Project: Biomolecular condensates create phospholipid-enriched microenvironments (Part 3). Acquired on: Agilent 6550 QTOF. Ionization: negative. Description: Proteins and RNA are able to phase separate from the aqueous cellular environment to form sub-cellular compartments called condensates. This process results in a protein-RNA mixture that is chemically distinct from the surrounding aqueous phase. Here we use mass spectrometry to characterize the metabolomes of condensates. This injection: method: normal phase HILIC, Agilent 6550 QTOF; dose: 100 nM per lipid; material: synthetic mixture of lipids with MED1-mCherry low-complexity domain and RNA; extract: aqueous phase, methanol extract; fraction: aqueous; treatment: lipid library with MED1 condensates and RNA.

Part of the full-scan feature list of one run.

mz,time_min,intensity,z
304.115,17.24,9.7e3,-
468.014,17.24,9.4e3,-
320.118,17.25,2.4e4,-
311.176,17.25,1.4e4,-
737.047,17.25,8.7e3,-
127.076,17.27,2.9e4,-
340.001,17.27,2.6e4,-
174.041,17.27,1.2e4,-
272.088,17.27,9.1e3,-
186.086,17.27,8.1e3,-
326.030,17.27,7.0e3,-
234.005,17.27,6.8e3,-
455.003,17.27,5.8e3,-
170.083,17.29,1.7e4,-
231.175,17.29,9.0e3,-
417.072,17.29,7.6e3,-
351.010,17.29,5.9e3,-
335.902,17.29,5.7e3,-
325.168,17.30,1.4e4,-
364.929,17.30,1.0e4,-
279.196,17.30,7.8e3,-
129.019,17.30,7.6e3,-
143.072,17.30,6.8e3,-
249.185,17.30,6.2e3,-
281.070,17.30,5.9e3,-
337.900,17.30,5.7e3,-
211.097,17.30,5.4e3,-
168.989,17.32,1.4e4,-
227.092,17.32,1.3e4,-
257.139,17.32,1.0e4,-
277.145,17.32,9.1e3,-
202.992,17.32,9.0e3,-
294.890,17.32,7.4e3,-
295.183,17.32,6.4e3,-
236.107,17.32,5.6e3,-
154.063,17.32,5.3e3,-
197.958,17.32,5.0e3,-
39.004,17.32,4.9e3,-
715.063,17.32,4.7e3,-
468.142,17.34,1.0e4,-
